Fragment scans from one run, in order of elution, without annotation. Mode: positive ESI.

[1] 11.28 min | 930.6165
87.0451	3
99.0791	3
117.0914	3
175.1295	3
184.0695	3
200.1190	5
287.1820	4
335.2222	3
417.2475	3
475.2873	6
476.2917	2
533.3328	5
591.3748	6
592.3796	3
599.4980	2
649.4143	3
707.4626	4
760.4860	6
761.4890	4
762.5182	3
765.5065	3
766.4946	2
823.5325	4
881.5838	3
908.1080	2
927.7948	3
928.1431	7
928.6406	3
930.6196	100

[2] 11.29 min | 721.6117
95.0870	5
120.9677	7
306.2790	12
307.2791	10
308.2861	7
465.3700	42
466.3771	15
467.3715	3
577.5227	13
578.5266	3
599.5030	4
601.5173	16
602.5214	7
621.4841	15
622.4815	6
623.4919	13
624.5032	9
718.4464	14
718.6287	4
719.4616	9
719.6298	4
721.6091	100

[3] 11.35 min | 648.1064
337.1041	38
447.2863	7
496.3386	8
505.3302	6
646.5471	6
648.1045	100

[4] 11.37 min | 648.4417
337.1054	21
338.1113	3
351.2257	3
389.2488	3
390.2581	3
409.2658	4
409.7671	5
429.2866	3
447.2892	5
505.3313	3
563.3680	3
645.5300	3
648.4402	100

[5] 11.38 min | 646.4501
337.1045	100
381.2498	24
389.2521	29
409.2678	37
447.2765	24
621.4130	30

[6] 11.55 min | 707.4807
325.2119	3
639.4950	100
640.4975	47
641.5010	10

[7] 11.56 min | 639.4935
639.4955	100

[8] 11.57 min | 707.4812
325.2104	5
639.4947	100
640.4994	48
641.5027	10

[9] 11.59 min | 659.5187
321.2419	16
339.2918	6
377.2639	9
659.5234	100

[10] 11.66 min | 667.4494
117.0908	2
186.1236	3
313.1990	3
389.2508	3
409.2640	2
409.7694	2
423.2619	3
438.2850	2
447.2640	3
447.3004	2
467.3105	2
496.3232	3
496.8337	5
505.3345	2
525.3425	6
563.3803	5
591.3594	2
621.4089	2
649.4003	2
651.4366	6
651.7734	3
652.1107	2
664.8018	2
667.4480	100

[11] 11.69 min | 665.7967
157.1216	43
175.1356	42
365.2228	46
371.2402	48
380.2468	61
409.2658	100
438.7858	70
447.2932	94
475.2902	77
481.3073	55
505.3299	55
554.8755	48
563.3782	62
583.3943	48
621.4070	42
649.4128	65
651.4359	64
651.7661	53
663.4421	56

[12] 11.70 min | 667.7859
117.0905	2
175.1243	1
351.2273	2
359.2076	1
380.2442	2
380.7461	2
389.2524	4
409.2677	2
410.2712	1
417.2491	2
423.2620	1
423.7543	2
437.2791	1
438.2880	2
447.2826	2
467.3114	3
467.8058	2
475.2831	1
496.3318	2
505.3369	2
510.3162	2
563.3754	3
621.4125	2
649.4011	1
651.4149	3
667.7876	100

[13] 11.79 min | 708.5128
439.2010	10
495.2659	63
496.2673	22
551.3285	83
552.3304	35
553.3319	7
607.3901	100
608.3934	44
609.3949	7
663.4521	93
664.4562	47
665.4575	8
708.5170	4

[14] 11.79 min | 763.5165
101.0717	100
102.0731	5
184.0736	18
185.0793	3
457.2330	12
458.2354	3
459.2459	11
760.4843	8
761.4867	4

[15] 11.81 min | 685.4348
553.3331	1
685.4352	100

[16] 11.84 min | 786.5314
123.0929	10
124.0867	100
125.0841	19
130.0958	3
146.9836	3
184.0723	31
461.2057	5
463.2096	4
495.2650	6
551.3314	9
552.3416	4
607.3900	12
663.4553	8
664.4451	4
784.5917	3

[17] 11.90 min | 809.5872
146.9824	4
211.0953	10
529.3483	13
530.3571	8
599.4998	3
621.4866	4
747.4900	3
765.4349	5
809.5927	100

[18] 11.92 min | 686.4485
117.0927	3
389.2518	3
409.2634	4
417.2399	3
423.2614	4
438.2897	4
447.2923	4
452.2801	3
475.2841	6
510.3166	3
510.3727	3
533.3240	3
539.3457	3
539.8373	3
591.3712	4
621.4244	4
670.7776	9
671.1149	6
683.4424	3
684.4510	3
686.4486	100

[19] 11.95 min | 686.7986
175.1390	3
206.1397	3
313.2025	2
380.2462	3
380.7523	3
389.2494	4
409.2660	4
438.2886	3
481.3020	2
539.8441	2
616.4948	3
670.7794	3
671.1082	3
671.4577	3
686.7948	100

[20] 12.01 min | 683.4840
90.9761	3
409.2678	5
438.2812	4
438.7889	5
447.2950	7
452.2824	3
496.3216	3
554.3733	4
615.4966	100
616.4963	31
617.5029	10
618.5084	4
680.4388	3

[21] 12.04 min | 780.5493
86.0981	6
146.9828	48
184.0728	100
185.0759	8
465.2408	4
501.3515	7
575.5110	22
576.4974	4
597.4851	30
598.4900	15
599.4925	3
615.5036	7
641.5129	65
642.5118	25
643.5126	8
721.4806	36
722.4824	15
723.4868	5
780.5485	66

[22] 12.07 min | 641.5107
639.4138	7
641.5120	100

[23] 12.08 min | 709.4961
365.1407	7
495.2609	4
551.3272	5
607.3810	4
641.5095	100
642.5134	36
643.5187	10
663.4592	5
686.7975	5
687.1342	7
705.8007	20
706.1334	26
706.4681	12
706.8065	7
707.1534	4

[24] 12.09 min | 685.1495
117.0909	22
380.2390	17
438.2838	30
438.7921	18
496.3406	22
525.3418	18
563.3793	17
615.4954	100
616.4994	31
683.4394	21

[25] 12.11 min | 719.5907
120.9692	4
306.2789	29
307.2797	6
437.2061	5
461.2018	6
463.3550	63
464.3581	22
465.3664	5
577.5174	6
599.5228	5
601.5185	11
602.5184	6
621.4803	5
623.4991	17
624.4993	6
716.5674	4
717.4391	24
717.5728	4
719.5938	100

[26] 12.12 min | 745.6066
306.2778	11
308.2992	18
309.3023	5
461.1997	4
463.3524	62
464.3564	19
465.3627	5
615.4974	7
616.5128	4
743.4564	17
745.6056	100

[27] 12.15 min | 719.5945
306.2788	18
307.2839	6
461.2006	4
463.3561	56
464.3580	14
465.3624	3
577.5269	3
601.5195	4
623.4909	5
624.5153	3
717.4434	15
719.5938	100

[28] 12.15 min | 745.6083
306.2769	6
308.2949	9
309.3006	4
463.3539	54
464.3591	12
465.3783	3
642.5267	3
743.4677	6
745.6091	100

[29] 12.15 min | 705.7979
365.1296	5
394.2466	8
423.7613	4
452.2784	5
452.7769	5
475.2968	6
539.3472	5
551.3304	6
607.4023	4
641.3863	4
641.5112	100
642.5210	27
643.5301	5
690.4628	6
690.7919	5
703.5468	5
705.7964	78

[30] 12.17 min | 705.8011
321.2357	6
365.7216	5
394.2391	5
394.7435	7
417.2481	4
452.3061	6
475.2888	6
481.3059	5
496.8300	4
539.3434	5
607.4190	5
641.5092	100
642.5151	41
649.4398	5
663.4460	6
690.1277	8
690.4656	7
690.7927	7
703.5508	6
705.7977	92

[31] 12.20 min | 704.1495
365.1464	59
423.2749	47
447.2954	53
452.2859	53
551.3307	57
641.5151	55
690.4631	100

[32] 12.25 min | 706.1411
115.9677	4
365.1324	7
389.2507	5
409.2663	5
467.3050	4
475.2837	6
496.3289	4
591.3838	4
641.5135	9
649.4175	6
690.1337	5
703.5118	4
703.5566	5
704.5464	4
706.1446	100

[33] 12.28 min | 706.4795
365.1339	7
389.2445	5
409.2678	4
438.2837	6
467.3107	4
467.8079	4
505.3421	3
551.3293	4
679.4659	4
703.5494	9
706.4814	100

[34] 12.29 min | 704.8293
365.1342	100
409.2599	65
438.2867	46
438.7823	46
447.2860	39
467.3078	42
496.3319	50
641.5212	37

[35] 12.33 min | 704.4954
365.1322	80
380.2455	46
390.2554	42
409.2691	47
429.2784	57
438.2811	48
447.2932	62
467.3124	60
505.3352	48
612.4030	42
621.4186	100

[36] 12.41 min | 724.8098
475.2769	7
481.2961	4
481.8060	5
601.5106	10
602.5234	5
623.4990	11
624.5089	7
649.4102	6
685.4283	15
686.4388	5
706.1417	6
706.4875	7
707.4536	5
709.8061	7
722.4877	5
724.8095	100

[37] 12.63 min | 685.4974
383.3133	6
409.3297	4
617.5093	100
618.5157	45
619.5110	11
683.4428	4

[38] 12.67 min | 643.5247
640.4056	6
640.9096	5
643.5261	100

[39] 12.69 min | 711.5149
90.9774	10
643.5272	100
644.5284	57
645.5267	11

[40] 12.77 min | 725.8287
409.2615	7
602.5176	7
624.4948	6
643.5273	6
685.4329	11
686.4443	10
725.8277	100

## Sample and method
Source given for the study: food metagenome
Instrument: maXis
This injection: method: C18 reverse phase, positive ESI, maXis Impact HD; extract: ethanol-water; material: food
Dataset: GFOP - Food - Plate1-26;28
